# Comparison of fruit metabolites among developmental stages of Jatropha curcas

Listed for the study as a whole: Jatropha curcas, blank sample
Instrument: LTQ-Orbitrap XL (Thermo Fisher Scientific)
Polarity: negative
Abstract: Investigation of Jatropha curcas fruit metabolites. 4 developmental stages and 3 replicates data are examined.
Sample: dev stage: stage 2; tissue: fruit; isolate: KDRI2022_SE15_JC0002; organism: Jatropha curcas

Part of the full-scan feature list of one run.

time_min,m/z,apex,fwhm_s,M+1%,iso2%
11.42,395.110,2.3e5,104,-,-
11.42,833.356,1.1e5,104,-,-
11.45,170.045,1.0e5,12,-,-
11.48,187.024,3.9e5,12,-,-
11.48,225.064,1.7e5,14,-,-
11.51,221.030,9.1e5,12,7,-
11.51,570.138,1.2e5,12,-,-
11.54,381.066,1.1e5,11,-,-
11.57,219.077,1.1e5,9,-,-
11.60,465.098,6.5e5,16,16,-
11.60,262.056,2.3e5,10,-,-
11.60,463.145,9.9e4,7,-,-
11.63,487.130,7.7e5,9,19,-
11.63,111.020,6.1e5,9,-,-
11.63,188.056,6.0e5,12,-,-
11.63,200.056,4.4e5,10,-,-
11.63,306.057,4.2e5,12,-,-
11.63,432.125,4.0e5,9,-,-
11.63,533.136,3.7e5,9,-,-
11.63,333.057,3.4e5,12,-,-
11.63,523.107,3.4e5,9,-,-
11.63,110.025,3.2e5,10,-,-
11.63,467.024,2.6e5,9,14,-
11.63,373.028,1.4e5,10,-,-
11.63,377.083,1.4e5,12,-,-
11.63,333.093,1.2e5,10,-,-
11.63,357.054,1.2e5,10,-,-
11.63,290.064,1.1e5,10,-,-
11.63,575.135,1.0e5,9,-,-
11.66,205.035,4.9e5,10,-,-
11.66,389.119,4.1e5,9,12,-
11.66,145.050,3.9e5,12,-,-
11.66,341.029,2.3e5,12,-,-
11.66,525.104,1.2e5,7,-,-
11.66,289.074,1.1e5,5,-,-
11.66,341.038,1.1e5,10,-,-
11.69,391.098,7.3e5,14,15,-
11.71,430.109,2.4e5,9,-,-
11.71,421.145,1.5e5,12,-,-
11.71,323.098,1.4e5,10,-,-
11.74,177.076,3.1e5,10,-,-
11.77,118.022,4.1e5,7,-,-
11.77,737.233,3.9e5,7,28,-
11.77,383.114,1.6e5,7,-,-
11.77,189.040,1.3e5,12,-,-
11.80,339.056,1.5e5,18,-,-
11.80,539.123,9.9e4,7,-,-
11.83,297.082,5.7e5,14,9,-
11.83,295.103,4.4e5,9,-,-
11.83,611.144,2.8e5,9,-,-
11.83,338.985,1.8e5,14,-,-
11.86,947.344,3.6e5,14,36,15
11.86,235.045,2.9e5,10,-,-
11.86,336.988,2.9e5,16,-,-
11.86,731.413,1.9e5,16,29,-
11.86,273.001,1.8e5,10,-,-
11.86,257.027,1.3e5,12,-,-
11.86,119.023,1.0e5,14,-,-
11.89,225.057,1.0e5,42,-,-
11.92,142.051,7.0e5,10,-,-
11.92,449.092,2.7e5,12,17,-
11.92,535.149,1.3e5,14,-,-
11.92,182.993,1.2e5,10,-,-
11.95,325.113,3.3e5,9,-,-
11.95,186.040,3.2e5,12,-,-
11.95,945.291,1.4e5,7,-,-
11.98,827.265,2.5e5,9,-,-
11.98,873.270,2.0e5,9,-,-
11.98,215.032,1.4e5,53,-,-
12.01,221.030,1.0e6,9,6,-
12.01,570.138,1.2e5,11,-,-
12.01,401.092,1.1e5,14,-,-
12.01,217.119,1.0e5,11,-,-
12.04,695.163,2.5e5,5,-,-
12.04,384.078,2.3e5,37,-,-
12.04,1448.786,1.6e5,42,-,-
12.04,260.023,1.1e5,9,-,-
12.04,316.150,1.1e5,11,-,-
12.04,529.168,1.1e5,27,-,-
12.04,396.114,1.0e5,9,-,-
12.07,304.112,2.0e5,37,-,-
12.07,777.228,1.1e5,9,-,-
12.07,513.144,1.1e5,14,-,-
12.10,180.066,2.5e5,9,-,-
12.10,298.069,2.0e5,9,-,-
12.10,231.134,1.3e5,9,-,-
12.12,897.270,3.1e5,9,26,-
12.12,328.103,1.9e5,9,-,-
12.15,506.150,3.9e5,14,22,-
12.18,685.181,4.8e5,27,32,8
12.18,302.171,2.5e5,9,-,-
12.18,576.155,1.0e5,9,-,-
12.21,336.129,5.2e5,9,11,-
12.21,515.160,4.7e5,9,-,-
12.21,204.087,3.6e5,12,-,-
12.21,680.174,3.1e5,9,36,-
12.21,523.185,2.6e5,16,25,-
12.21,290.087,2.6e5,7,-,-
12.21,394.045,1.3e5,14,-,-
12.21,128.071,1.1e5,9,-,-
